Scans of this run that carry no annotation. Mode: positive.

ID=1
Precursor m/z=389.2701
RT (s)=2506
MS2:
135.087=13
156.089=10
157.105=13
161.847=11
163.107=11
173.952=13
178.122=14
189.125=15
205.123=11
293.181=17
308.001=13
317.820=11
329.240=15
330.175=12
334.215=11
336.201=31
347.224=11
362.220=20
377.239=13
387.213=18
387.249=24
389.265=100

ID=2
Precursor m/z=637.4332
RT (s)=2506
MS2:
80.980=16
158.971=15
215.147=16
247.830=23
301.208=18
322.129=16
324.303=17
325.209=15
331.169=16
335.214=22
357.201=16
362.926=24
471.218=15
561.220=15
570.381=18
574.388=20
593.429=16
634.413=36
635.358=27
635.436=41
635.575=15
637.431=100

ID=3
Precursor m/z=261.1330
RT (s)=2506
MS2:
85.112=46
147.117=71
217.129=48
218.109=52
234.132=100
243.875=27
245.138=96
259.111=71
259.179=79

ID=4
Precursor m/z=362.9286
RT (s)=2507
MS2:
158.964=100
226.952=58
294.934=18
303.227=14
304.229=18
317.243=19
320.930=22
321.144=27
359.392=6
360.124=18
360.229=22
360.293=22
360.327=18
360.361=16
361.142=25
361.204=20
361.234=24
361.329=20
361.359=21

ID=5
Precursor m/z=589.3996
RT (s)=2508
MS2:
122.098=62
137.057=51
137.106=53
188.027=55
219.103=75
264.253=68
298.216=46
306.140=51
350.790=46
460.231=57
460.332=45
461.220=48
477.268=59
533.253=100
546.371=47
547.524=51
571.503=46
585.466=46
587.399=68
587.469=52
587.482=47
587.542=85

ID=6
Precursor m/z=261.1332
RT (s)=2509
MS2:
73.091=15
146.999=12
219.106=18
243.189=12
244.130=16
244.170=12
246.129=12
259.108=16
259.191=16
259.223=10
261.131=100

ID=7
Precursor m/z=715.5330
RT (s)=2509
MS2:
175.153=28
275.277=37
296.124=27
325.260=37
363.293=27
365.220=30
372.172=27
375.230=27
387.240=26
410.229=34
453.317=27
500.397=29
647.431=33
647.559=98
647.633=30
648.450=28
648.559=51
649.569=37
713.491=30
713.546=45
713.962=32
715.526=100

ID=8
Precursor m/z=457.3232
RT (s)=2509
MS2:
137.008=62
148.072=72
150.097=83
167.098=49
180.129=55
208.110=45
222.149=33
257.245=50
286.029=41
289.152=68
303.230=58
375.260=45
387.142=49
387.193=28
413.224=38
437.248=51
441.371=54
443.316=42
454.258=51
454.343=55
455.263=100
455.328=33

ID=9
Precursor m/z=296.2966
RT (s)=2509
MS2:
90.979=32
158.961=75
159.168=10
226.949=23
253.874=26
265.253=24
294.227=25
296.297=100

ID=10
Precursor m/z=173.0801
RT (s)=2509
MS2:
53.980=8
127.052=17
143.071=26
144.081=31
145.074=54
150.978=23
158.972=44
159.088=32
160.103=33
160.970=21
171.105=46
173.082=100

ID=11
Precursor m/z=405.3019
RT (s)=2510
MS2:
121.100=81
122.069=84
123.095=100
136.074=70
155.022=72
171.003=82
192.145=88
214.121=72
219.174=96
253.130=81
264.207=84
265.100=88
269.046=86
321.754=98
328.745=96
338.100=81
350.176=79
360.323=86
400.347=79
402.379=74
403.213=81
403.287=100

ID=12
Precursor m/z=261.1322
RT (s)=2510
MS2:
133.959=10
179.116=5
220.256=10
234.110=6
245.082=11
254.750=11
259.114=3
261.129=100

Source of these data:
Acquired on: maXis
Material: plant feed
Run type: medium control
Dose: 8 mg per 100 uL
Title: Autism MIA mouse model 20140808
Tags: proteomics
